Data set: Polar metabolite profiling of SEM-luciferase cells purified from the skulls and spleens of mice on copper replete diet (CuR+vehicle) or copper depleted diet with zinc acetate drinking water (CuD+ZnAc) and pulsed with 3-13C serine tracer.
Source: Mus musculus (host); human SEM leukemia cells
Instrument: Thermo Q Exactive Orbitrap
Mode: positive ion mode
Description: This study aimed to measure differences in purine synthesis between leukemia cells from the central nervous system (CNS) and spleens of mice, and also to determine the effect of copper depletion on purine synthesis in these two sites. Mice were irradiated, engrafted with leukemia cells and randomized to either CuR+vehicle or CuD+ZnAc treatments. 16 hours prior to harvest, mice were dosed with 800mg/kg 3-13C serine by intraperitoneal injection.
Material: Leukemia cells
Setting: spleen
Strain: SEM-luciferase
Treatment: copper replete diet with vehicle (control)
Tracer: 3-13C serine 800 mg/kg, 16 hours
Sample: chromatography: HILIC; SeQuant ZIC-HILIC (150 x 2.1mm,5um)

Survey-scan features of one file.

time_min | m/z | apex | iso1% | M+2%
11.48 | 993.684 | 4.7e5 | - | -
11.48 | 489.937 | 2.8e5 | - | -
11.48 | 433.014 | 2.3e5 | - | -
11.48 | 204.146 | 2.0e5 | - | -
11.48 | 994.286 | 1.6e5 | - | -
11.48 | 993.083 | 1.3e5 | - | -
11.48 | 612.038 | 1.3e5 | - | -
11.48 | 118.090 | 8.8e4 | - | -
11.50 | 410.051 | 6.9e5 | 15 | -
11.50 | 616.128 | 5.8e5 | 22 | -
11.50 | 993.484 | 5.3e5 | - | -
11.50 | 635.108 | 4.8e5 | 30 | -
11.50 | 427.062 | 3.5e5 | - | -
11.50 | 259.085 | 1.6e5 | - | -
11.50 | 160.180 | 1.3e5 | - | -
11.50 | 411.091 | 1.1e5 | - | -
11.50 | 193.001 | 9.3e4 | - | -
11.52 | 232.077 | 1.8e5 | - | -
11.52 | 619.133 | 1.8e5 | - | -
11.52 | 226.068 | 9.4e4 | - | -
11.53 | 322.063 | 1.4e6 | 15 | -
11.53 | 409.055 | 1.9e5 | - | -
11.53 | 168.989 | 1.7e5 | - | -
11.53 | 733.076 | 1.1e5 | - | -
11.53 | 164.920 | 9.9e4 | - | -
11.55 | 307.072 | 4.9e5 | 34 | -
11.55 | 711.093 | 3.4e5 | - | -
11.55 | 254.102 | 1.0e5 | - | -
11.55 | 264.064 | 9.8e4 | - | -
11.57 | 248.071 | 5.5e5 | - | -
11.57 | 312.027 | 1.7e5 | - | -
11.57 | 202.996 | 9.8e4 | - | -
11.59 | 230.061 | 9.7e4 | - | -
11.61 | 142.938 | 2.8e5 | - | -
11.61 | 262.880 | 1.7e5 | - | -
11.63 | 263.080 | 1.0e6 | 13 | -
11.63 | 245.071 | 4.5e5 | - | -
11.63 | 244.018 | 1.2e5 | - | -
11.63 | 413.984 | 9.3e4 | - | -
11.65 | 215.079 | 7.4e5 | - | -
11.65 | 271.046 | 1.7e5 | - | -
11.65 | 143.081 | 1.4e5 | - | -
11.65 | 823.565 | 1.2e5 | - | -
11.67 | 352.071 | 1.0e5 | - | -
11.67 | 766.900 | 9.2e4 | - | -
11.69 | 828.226 | 1.2e6 | - | -
11.69 | 293.088 | 1.2e6 | - | -
11.69 | 505.039 | 7.9e5 | - | -
11.69 | 621.160 | 7.3e5 | 71 | -
11.69 | 827.725 | 3.0e5 | - | -
11.69 | 994.085 | 2.5e5 | - | -
11.69 | 259.014 | 2.3e5 | - | -
11.69 | 622.038 | 1.3e5 | - | -
11.69 | 127.050 | 1.0e5 | - | -
11.69 | 155.045 | 9.7e4 | - | -
11.69 | 844.722 | 9.7e4 | - | -
11.69 | 198.112 | 9.5e4 | - | -
11.69 | 399.373 | 8.8e4 | - | -
11.69 | 234.144 | 8.7e4 | - | -
11.71 | 709.759 | 1.3e6 | 20 | -
11.71 | 710.331 | 1.2e6 | - | -
11.71 | 621.536 | 6.6e5 | - | -
11.71 | 317.037 | 5.1e5 | - | -
11.71 | 389.013 | 2.3e5 | - | -
11.71 | 353.981 | 2.2e5 | - | -
11.71 | 357.026 | 2.0e5 | - | -
11.71 | 588.975 | 1.1e5 | - | -
11.71 | 994.486 | 9.1e4 | - | -
11.71 | 214.069 | 8.9e4 | - | -
11.73 | 621.410 | 9.6e5 | - | -
11.73 | 621.285 | 9.6e5 | - | -
11.73 | 384.058 | 7.1e5 | - | -
11.73 | 830.725 | 1.9e5 | - | -
11.73 | 312.959 | 1.1e5 | - | -
11.73 | 210.111 | 1.0e5 | - | -
11.73 | 294.106 | 9.5e4 | - | -
11.75 | 465.985 | 6.4e5 | 18 | -
11.75 | 299.043 | 4.7e5 | - | -
11.75 | 506.994 | 3.5e5 | 31 | -
11.75 | 993.885 | 3.0e5 | - | -
11.75 | 621.787 | 2.6e5 | - | -
11.75 | 828.894 | 2.5e5 | - | -
11.75 | 165.050 | 2.0e5 | - | -
11.75 | 269.021 | 1.4e5 | - | -
11.75 | 292.042 | 1.2e5 | - | -
11.75 | 112.075 | 1.2e5 | - | -
11.75 | 436.317 | 1.0e5 | - | -
11.75 | 305.039 | 9.5e4 | - | -
11.77 | 315.056 | 1.2e6 | 19 | 16
11.77 | 274.033 | 7.8e5 | 17 | 15
11.77 | 207.060 | 2.3e5 | - | -
11.77 | 210.059 | 1.6e5 | - | -
11.77 | 720.919 | 1.5e5 | - | -
11.77 | 353.991 | 1.4e5 | - | -
11.77 | 330.993 | 1.1e5 | - | -
11.77 | 184.081 | 9.6e4 | - | -
11.79 | 215.014 | 1.1e6 | - | -
11.79 | 709.615 | 6.4e5 | 60 | -
11.79 | 407.008 | 3.2e5 | - | -
11.79 | 364.049 | 2.5e5 | - | -
